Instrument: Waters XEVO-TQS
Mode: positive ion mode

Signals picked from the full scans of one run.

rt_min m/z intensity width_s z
0.15 59.715 3.2e7 14 -
0.19 60.100 4.3e7 14 -
0.19 59.908 4.1e7 14 -
0.19 59.972 4.1e7 14 -
0.19 60.036 4.0e7 14 -
0.19 59.844 3.5e7 14 -
0.19 60.228 3.3e7 16 -
0.49 59.844 4.5e7 14 -
0.49 60.036 4.3e7 14 -
0.49 59.972 4.0e7 14 -
0.49 60.100 4.0e7 14 -
0.49 59.908 3.9e7 16 -
0.49 59.779 3.8e7 14 -
0.49 60.292 3.8e7 14 -
0.49 59.715 3.8e7 14 -
0.49 59.651 3.4e7 12 -
0.49 60.356 3.1e7 14 -
0.49 59.587 3.1e7 14 -
0.49 61.317 2.6e7 16 -
0.49 56.001 2.3e7 12 -
0.49 55.937 2.2e7 20 -
0.49 59.523 2.2e7 14 -
0.49 55.745 2.1e7 33 -
0.53 60.164 3.6e7 14 -
0.53 60.676 2.9e7 16 -
0.53 56.129 2.2e7 12 -
0.56 60.996 3.9e7 14 -
0.56 60.804 3.6e7 14 -
0.56 60.228 3.5e7 14 -
0.56 61.124 3.4e7 14 -
0.56 61.060 3.4e7 16 -
0.56 60.868 3.3e7 14 -
0.56 60.740 3.2e7 14 -
0.56 60.612 2.7e7 14 -
0.56 61.253 2.7e7 14 -
0.56 55.873 2.1e7 16 -
0.56 55.809 2.0e7 12 -
0.87 60.036 4.0e7 14 -
0.87 59.972 3.6e7 16 -
0.87 56.321 2.1e7 10 -
0.90 61.124 4.2e7 14 -
0.90 60.100 4.1e7 14 -
0.90 60.996 3.8e7 14 -
0.90 61.060 3.7e7 14 -
0.90 60.228 3.4e7 14 -
0.90 59.779 3.3e7 14 -
0.90 61.188 3.3e7 14 -
0.90 60.292 3.2e7 14 -
0.90 60.676 3.2e7 14 -
0.90 59.651 2.8e7 16 -
0.90 120.493 2.3e7 22 -
0.90 56.065 2.1e7 12 -
0.90 56.129 2.1e7 10 -
0.90 55.809 2.1e7 14 -
0.90 56.001 2.0e7 18 -
0.93 120.365 5.1e7 18 -
0.93 60.932 4.2e7 14 -
0.93 59.844 3.7e7 14 -
0.93 60.164 3.7e7 14 -
0.93 60.740 3.6e7 14 -
0.93 60.804 3.6e7 14 -
0.93 59.715 3.3e7 14 -
0.93 61.253 3.2e7 14 -
0.93 60.612 3.0e7 14 -
0.93 60.356 3.0e7 12 -
0.93 61.317 3.0e7 18 -
1.24 60.036 4.0e7 14 -
1.24 59.844 3.8e7 14 -
1.24 60.868 3.8e7 14 -
1.24 60.804 3.8e7 14 -
1.24 59.972 3.8e7 14 -
1.24 61.124 3.7e7 14 -
1.24 59.715 3.6e7 16 -
1.24 120.429 3.6e7 16 -
1.24 60.292 3.3e7 14 -
1.24 59.587 2.4e7 16 -
1.24 56.001 2.1e7 12 -
1.27 59.908 4.1e7 14 -
1.27 60.996 3.9e7 14 -
1.27 61.060 3.8e7 14 -
1.27 60.676 3.2e7 14 -
1.27 61.317 2.8e7 14 -
1.27 60.548 2.3e7 14 -
1.27 120.493 2.1e7 14 -
1.31 59.779 4.0e7 14 -
1.31 60.228 3.6e7 16 -
1.31 60.740 3.5e7 14 -
1.31 59.651 3.4e7 14 -
1.31 60.356 3.2e7 12 -
1.31 87.447 3.1e7 12 -
1.31 61.188 3.0e7 16 -
1.31 61.253 3.0e7 14 -
1.31 60.612 3.0e7 14 -
1.44 202.656 1.3e8 10 -
1.44 203.360 1.3e8 10 -
1.44 202.592 1.1e8 10 -
1.44 202.528 8.7e7 10 -
1.44 143.484 3.5e7 12 -
1.44 203.552 3.1e7 10 -
1.44 218.985 3.0e7 8 -
1.44 170.060 2.5e7 8 -
1.44 169.868 2.5e7 8 -
1.44 170.125 2.5e7 8 -
1.44 170.253 2.1e7 8 -
1.48 202.784 1.3e8 10 -
1.48 202.848 1.3e8 10 -
1.48 202.912 1.3e8 10 -
1.48 202.976 1.3e8 10 -
1.48 203.040 1.3e8 10 -
1.48 203.104 1.3e8 10 -
1.48 203.168 1.3e8 10 -
1.48 203.232 1.3e8 10 -
1.48 202.720 1.3e8 10 -
1.48 203.296 1.3e8 10 -
1.48 143.804 1.2e8 8 -
1.48 143.868 1.2e8 8 -
1.48 143.932 1.2e8 10 -
1.48 144.188 1.2e8 8 -
1.48 144.124 1.2e8 8 -
1.48 144.060 1.2e8 8 -
1.48 144.252 1.2e8 10 -
1.48 143.996 1.2e8 10 -
1.48 143.740 1.1e8 8 -
1.48 143.676 1.0e8 8 -
1.48 144.316 9.3e7 8 -
1.48 121.710 9.2e7 14 -
1.48 143.612 8.7e7 8 -
1.48 203.424 8.5e7 10 -
1.48 143.548 7.9e7 8 -
1.48 121.646 7.6e7 16 -
1.48 144.381 7.4e7 10 -
1.48 203.488 5.4e7 12 -
1.48 144.445 4.6e7 12 -
1.48 121.518 4.3e7 14 -
1.48 364.980 3.6e7 8 -
1.48 202.464 3.5e7 8 -
1.48 365.108 3.4e7 8 -
1.48 364.852 3.4e7 10 -
1.48 364.788 3.3e7 8 -
1.48 365.172 3.3e7 8 -
1.48 218.921 3.2e7 8 -
1.48 365.236 3.2e7 8 -
1.48 364.724 3.0e7 8 -
1.48 365.044 3.0e7 8 -
1.48 365.364 2.9e7 8 -
1.48 365.300 2.8e7 8 -
1.48 364.660 2.8e7 8 -
1.48 218.793 2.7e7 8 -
1.48 219.177 2.7e7 10 -
1.48 219.049 2.5e7 14 -
1.48 218.857 2.5e7 8 -
1.48 219.113 2.3e7 10 -
1.48 144.509 2.2e7 22 -
1.48 219.241 2.2e7 22 -
1.48 219.305 2.1e7 10 -
1.48 173.070 2.1e7 10 -
1.51 121.966 1.2e8 16 -
1.51 122.094 1.1e8 16 -
1.51 122.030 1.1e8 16 -
1.51 122.222 1.1e8 16 -
1.51 122.158 1.1e8 16 -
1.51 121.838 1.0e8 16 -
1.51 121.774 1.0e8 16 -
1.51 122.286 9.8e7 16 -
1.51 121.582 6.0e7 14 -
1.51 140.154 4.7e7 18 -
1.51 140.090 4.7e7 16 -
1.51 139.898 4.7e7 16 -
1.51 139.962 4.6e7 16 -
1.51 140.218 4.5e7 16 -
1.51 140.282 4.4e7 16 -
1.51 139.834 4.2e7 16 -
1.51 139.770 4.0e7 18 -
1.51 155.908 3.8e7 20 -
1.51 140.346 3.8e7 18 -
1.51 139.642 3.5e7 12 -
1.51 364.916 3.3e7 8 -
1.51 155.780 3.2e7 27 -
1.51 155.716 2.9e7 22 -
1.51 139.577 2.9e7 12 -
1.51 527.225 2.4e7 8 -
1.51 155.588 2.3e7 33 -
1.55 117.931 1.3e8 35 -
1.55 117.867 1.3e8 33 -
1.55 117.803 1.3e8 27 -
1.55 117.739 1.3e8 27 -
1.55 117.675 1.3e8 27 -
1.55 117.995 1.3e8 35 -
1.55 118.188 1.3e8 33 -
1.55 118.124 1.3e8 29 -
1.55 118.060 1.3e8 35 -
1.55 118.252 1.3e8 33 -
1.55 118.316 1.3e8 27 -
1.55 140.026 4.5e7 18 -
1.55 139.706 3.7e7 16 -
1.55 136.504 2.5e7 16 -
1.58 117.611 1.3e8 24 -
1.58 118.444 1.3e8 24 -
1.58 118.380 1.3e8 24 -
1.58 121.902 1.1e8 16 -
